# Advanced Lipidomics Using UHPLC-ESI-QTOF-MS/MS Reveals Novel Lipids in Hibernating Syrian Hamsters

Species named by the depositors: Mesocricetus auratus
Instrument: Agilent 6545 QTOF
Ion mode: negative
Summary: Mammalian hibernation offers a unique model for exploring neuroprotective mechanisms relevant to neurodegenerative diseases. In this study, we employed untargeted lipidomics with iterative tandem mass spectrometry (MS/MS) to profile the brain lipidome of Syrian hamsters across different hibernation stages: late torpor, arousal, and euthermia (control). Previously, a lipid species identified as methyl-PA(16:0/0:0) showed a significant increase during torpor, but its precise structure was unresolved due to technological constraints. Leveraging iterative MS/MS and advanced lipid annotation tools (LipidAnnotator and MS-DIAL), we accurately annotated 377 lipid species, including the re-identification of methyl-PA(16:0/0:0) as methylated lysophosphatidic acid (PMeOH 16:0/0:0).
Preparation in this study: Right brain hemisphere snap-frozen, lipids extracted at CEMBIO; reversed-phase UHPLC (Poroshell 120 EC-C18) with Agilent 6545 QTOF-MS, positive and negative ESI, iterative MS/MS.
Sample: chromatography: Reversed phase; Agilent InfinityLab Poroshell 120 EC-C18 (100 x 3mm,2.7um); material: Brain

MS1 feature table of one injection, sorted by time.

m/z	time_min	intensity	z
255.232	0.67	1.4e4	1
303.083	0.67	1.0e5	1
285.073	0.67	5.8e4	1
96.009	0.67	4.5e3	-
325.065	0.67	4.2e3	-
195.992	0.69	1.0e4	-
188.057	0.69	6.0e3	-
500.082	0.69	6.0e3	-
128.035	0.71	8.6e4	1
122.969	0.71	8.1e4	-
174.041	0.71	6.7e4	-
152.002	0.71	4.1e4	-
166.018	0.71	3.6e4	-
130.051	0.71	2.7e4	-
100.968	0.71	2.6e4	-
115.004	0.71	1.2e4	-
79.957	0.71	1.1e4	-
133.014	0.71	1.1e4	-
308.098	0.71	8.3e3	-
94.981	0.71	8.2e3	-
85.029	0.71	6.7e3	-
117.019	0.71	6.7e3	-
131.035	0.71	6.3e3	-
173.081	0.71	5.0e3	-
87.045	0.71	4.9e3	-
314.018	0.71	4.9e3	-
161.045	0.71	4.9e3	-
203.092	0.71	4.7e3	-
123.969	0.71	4.1e3	-
115.040	0.71	4.0e3	-
99.009	0.71	3.9e3	-
146.046	0.73	1.6e4	1
132.030	0.73	1.5e4	-
102.056	0.73	1.1e4	-
105.019	0.73	5.3e3	-
87.008	0.73	5.1e3	-
111.045	0.73	5.0e3	-
89.025	0.74	1.3e5	1
118.993	0.74	8.7e4	-
162.982	0.74	3.8e4	-
179.056	0.74	3.5e4	1
88.041	0.74	2.9e4	-
124.007	0.74	2.8e4	-
112.986	0.74	1.6e4	-
955.971	0.74	1.0e4	1
113.024	0.74	4.8e3	-
1083.983	0.74	4.7e3	-
141.017	0.76	3.8e4	-
145.062	0.76	3.5e4	1
59.014	0.76	1.7e4	-
156.991	0.76	7.4e3	-
112.051	0.76	7.4e3	-
114.056	0.76	6.0e3	-
172.025	0.76	5.7e3	-
1083.896	0.76	5.6e3	-
1081.898	0.76	5.2e3	-
127.051	0.76	4.8e3	-
134.047	0.76	4.4e3	-
189.113	0.78	2.7e4	1
111.020	0.78	1.8e4	-
145.087	0.78	1.5e4	-
118.051	0.78	1.2e4	-
104.035	0.78	9.5e3	-
151.026	0.78	9.3e3	1
169.086	0.80	1.5e4	1
171.102	0.80	1.3e4	-
125.097	0.80	1.3e4	1
130.087	0.80	1.2e4	-
159.102	0.80	4.7e3	-
99.082	0.80	4.3e3	-
381.191	0.82	1.7e4	1
365.196	0.82	1.1e4	1
195.103	0.82	8.5e3	1
85.008	0.82	5.9e3	-
228.124	0.82	5.8e3	-
164.071	0.82	5.5e3	-
383.207	0.82	5.3e3	1
363.181	0.82	5.0e3	1
135.030	0.83	1.8e4	1
173.118	0.83	1.4e4	-
291.145	0.83	7.9e3	-
367.212	0.83	7.1e3	1
347.186	0.83	4.0e3	-
185.118	0.85	9.8e3	-
197.118	0.85	5.8e3	-
229.144	0.85	4.7e3	-
187.134	0.87	1.2e4	-
349.202	0.87	9.4e3	1
287.149	0.87	7.1e3	-
353.233	0.87	4.9e3	1
151.039	0.87	4.7e3	-
351.218	0.89	1.3e4	1
307.191	0.89	8.9e3	1
225.113	0.89	6.9e3	1
207.102	0.89	6.8e3	-
138.019	0.89	5.9e3	-
293.175	0.89	5.2e3	1
183.102	0.89	5.0e3	-
325.201	0.89	4.3e3	1
211.133	0.90	1.8e4	-
167.144	0.90	5.6e3	1
345.228	0.92	7.7e3	1
143.107	0.93	6.7e3	1
133.014	0.94	7.2e3	1
237.149	0.94	4.0e3	1
115.004	0.95	4.6e3	-
295.191	0.95	4.1e3	1
179.071	0.97	9.2e3	1
313.238	0.99	5.4e4	1
311.223	0.99	4.9e4	1
329.233	0.99	1.6e4	1
333.207	0.99	6.6e3	1
335.222	0.99	6.2e3	1
341.269	0.99	4.0e3	1
309.207	0.99	8.7e4	1
157.123	0.99	2.4e4	1
327.217	0.99	8.8e3	-
299.222	0.99	4.3e3	1
267.196	1.06	1.3e4	1
269.212	1.08	1.7e4	1
473.218	1.08	1.2e4	1
171.139	1.13	4.7e3	1
283.228	1.15	1.8e4	1
299.222	1.15	4.0e3	1
281.212	1.16	1.2e4	-
445.296	1.16	8.1e3	1
293.212	1.18	1.7e4	1
297.244	1.27	2.2e5	1
313.238	1.37	6.1e4	1
297.244	1.38	2.9e5	1
295.228	1.39	2.0e5	1
267.196	1.43	5.5e3	1
199.170	1.49	2.3e4	1
445.296	1.56	3.2e4	1
257.212	1.57	4.7e3	1
269.212	1.58	1.4e4	1
429.300	1.64	6.1e3	1
537.283	1.65	5.7e3	1
122.969	1.70	1.7e4	-
445.296	1.71	6.8e3	1
297.243	1.73	4.9e4	1
269.212	1.74	9.6e3	1
283.228	1.74	6.8e3	-
325.274	1.75	9.8e3	1
431.302	1.75	4.1e3	-
323.259	1.78	8.0e3	1
213.186	1.79	6.0e3	1
431.316	1.80	1.4e4	1
449.327	1.86	1.1e4	1
608.356	1.88	5.2e3	1
271.228	1.88	1.5e4	1
296.231	1.90	4.1e3	-
295.227	1.93	2.2e4	-
552.294	1.99	5.0e3	1
342.265	2.00	4.4e3	1
100.968	2.02	1.5e4	-
298.247	2.06	6.0e3	-
297.243	2.08	3.1e4	-
713.351	2.11	4.1e3	1
449.326	2.12	6.2e3	1
227.201	2.18	1.0e5	1
506.288	2.20	4.3e3	1
624.315	2.20	1.0e4	1
520.304	2.24	6.8e3	1
285.243	2.28	4.5e3	-
297.243	2.31	1.6e4	1
253.218	2.39	2.2e5	1
565.314	2.40	7.3e3	1
423.251	2.41	3.2e4	1
554.346	2.42	6.2e3	1
327.233	2.42	1.6e4	1
449.267	2.43	8.5e3	1
313.238	2.45	6.3e3	1
241.217	2.50	1.0e4	1
452.278	2.52	6.4e3	1
297.243	2.53	1.2e4	1
394.295	2.54	4.2e3	1
437.267	2.54	8.2e3	1
361.259	2.54	4.5e3	1
449.267	2.56	1.9e4	1
303.233	2.59	5.8e4	1
636.350	2.61	4.4e3	-
554.346	2.62	3.0e4	1
398.265	2.62	4.4e3	-
241.217	2.62	9.3e4	1
297.243	2.65	6.1e3	-
443.301	2.66	7.5e3	1
361.259	2.68	2.2e4	1
279.233	2.69	5.8e4	1
59.014	2.69	1.3e4	1
227.201	2.69	7.6e3	-
299.259	2.70	1.9e4	-
463.282	2.70	5.6e3	-
478.294	2.71	3.6e4	1
452.278	2.71	1.5e4	1
447.311	2.71	1.5e4	1
300.262	2.71	4.1e3	1
560.296	2.71	4.1e3	1
580.361	2.79	8.9e3	1
594.341	2.81	1.3e4	1
